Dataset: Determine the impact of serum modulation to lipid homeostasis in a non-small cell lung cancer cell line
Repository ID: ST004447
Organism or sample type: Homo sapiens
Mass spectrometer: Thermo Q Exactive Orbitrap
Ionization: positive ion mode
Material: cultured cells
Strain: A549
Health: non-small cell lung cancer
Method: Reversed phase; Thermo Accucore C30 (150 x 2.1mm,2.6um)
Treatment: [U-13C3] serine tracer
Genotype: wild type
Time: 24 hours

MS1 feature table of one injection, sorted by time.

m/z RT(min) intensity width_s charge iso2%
1170.322 17.60 2.6e5 8 2 -
649.516 17.60 2.4e5 9 - -
1134.320 17.61 5.1e5 6 1 -
1122.824 17.61 4.7e5 7 1 -
781.050 17.61 2.1e5 10 - -
888.440 17.61 2.1e5 6 - -
1136.838 17.61 2.0e5 2 - -
557.407 17.61 1.3e5 7 - -
519.137 17.61 1.0e5 5 - -
884.615 17.62 7.6e5 20 - -
1076.302 17.62 6.2e5 7 1 -
1159.327 17.62 4.7e5 10 2 -
1146.820 17.62 3.7e5 6 - -
664.489 17.62 3.3e5 4 1 -
805.051 17.62 2.1e5 5 - -
996.664 17.62 1.7e5 6 - -
758.056 17.62 1.5e5 6 - -
204.252 17.62 1.3e5 7 - -
369.427 17.62 1.2e5 7 - -
779.541 17.63 6.2e5 10 2 -
1196.336 17.63 2.7e5 4 - -
204.921 17.63 2.7e5 8 - -
737.566 17.63 2.4e5 20 - -
886.620 17.63 2.2e5 10 - -
715.545 17.63 1.8e5 16 - -
687.183 17.63 1.4e5 6 - -
1134.823 17.64 4.9e5 9 - -
794.058 17.64 3.8e5 7 - -
1161.341 17.64 3.7e5 5 - -
682.560 17.64 3.7e5 5 1 -
1186.351 17.64 3.1e5 9 - -
271.168 17.64 2.5e5 16 - -
872.536 17.64 2.4e5 8 1 -
928.588 17.64 2.3e5 6 - -
600.466 17.64 1.8e5 5 - -
1147.327 17.65 5.9e5 11 2 -
778.571 17.65 5.5e5 16 1 -
807.069 17.65 4.3e5 6 - -
1158.321 17.65 3.5e5 6 - -
1183.329 17.65 3.1e5 5 2 -
303.143 17.65 2.7e5 5 - -
816.550 17.65 2.3e5 5 - -
417.729 17.65 1.9e5 44 - -
484.347 17.65 1.5e5 14 - -
425.309 17.65 1.3e5 5 - -
711.514 17.65 1.1e5 4 - -
769.555 17.66 6.6e5 8 - -
1171.829 17.66 4.4e5 6 2 -
1149.336 17.66 2.2e5 6 - -
1196.836 17.66 2.1e5 6 1 -
904.587 17.66 1.7e5 7 - -
356.068 17.66 1.4e5 14 - -
512.378 17.66 1.3e5 5 - -
1160.837 17.67 4.0e5 10 1 -
1148.835 17.67 3.5e5 11 - -
796.261 17.67 3.2e5 6 - -
817.554 17.67 2.8e5 11 - -
204.923 17.67 1.3e5 3 - -
552.272 17.67 1.1e5 5 - -
499.366 17.67 9.0e4 9 - -
768.578 17.68 7.7e5 10 1 -
1158.823 17.68 5.1e5 9 - -
819.572 17.68 2.5e5 10 2 -
795.593 17.68 2.2e5 17 - -
382.279 17.68 2.2e5 4 - -
355.367 17.68 9.0e4 3 - -
581.491 17.69 6.2e5 6 1 -
1185.342 17.69 4.0e5 9 - -
1197.341 17.69 3.5e5 4 - -
1173.844 17.69 2.3e5 8 2 -
814.568 17.69 2.0e5 3 - -
793.050 17.70 4.9e5 9 - -
898.552 17.70 2.5e5 7 - -
470.258 17.70 1.2e5 7 - -
729.561 17.70 1.1e5 3 - -
607.506 17.71 1.5e5 5 - -
549.486 17.72 6.7e5 6 1 -
846.598 17.72 5.0e5 5 - -
790.586 17.72 3.1e5 6 - -
806.059 17.72 2.9e5 10 - -
753.523 17.72 2.5e5 7 - -
359.257 17.72 1.5e5 5 - -
360.361 17.72 9.2e4 6 - -
768.043 17.73 5.4e5 5 - -
880.589 17.73 5.4e5 9 1 -
702.542 17.73 5.1e5 19 - -
712.487 17.73 4.6e5 4 1 -
705.559 17.73 2.2e5 6 - -
833.238 17.73 1.9e5 5 - -
630.330 17.73 1.9e5 27 - -
698.510 17.73 1.3e5 6 - -
394.195 17.73 1.0e5 5 - -
848.535 17.74 3.2e5 17 1 -
737.586 17.74 2.5e5 9 - -
723.568 17.74 1.9e5 3 - -
731.597 17.74 1.8e5 6 - -
522.203 17.74 1.3e5 9 - -
541.290 17.74 1.0e5 5 - -
848.628 17.75 2.4e5 30 - -
795.067 17.75 3.8e5 9 - -
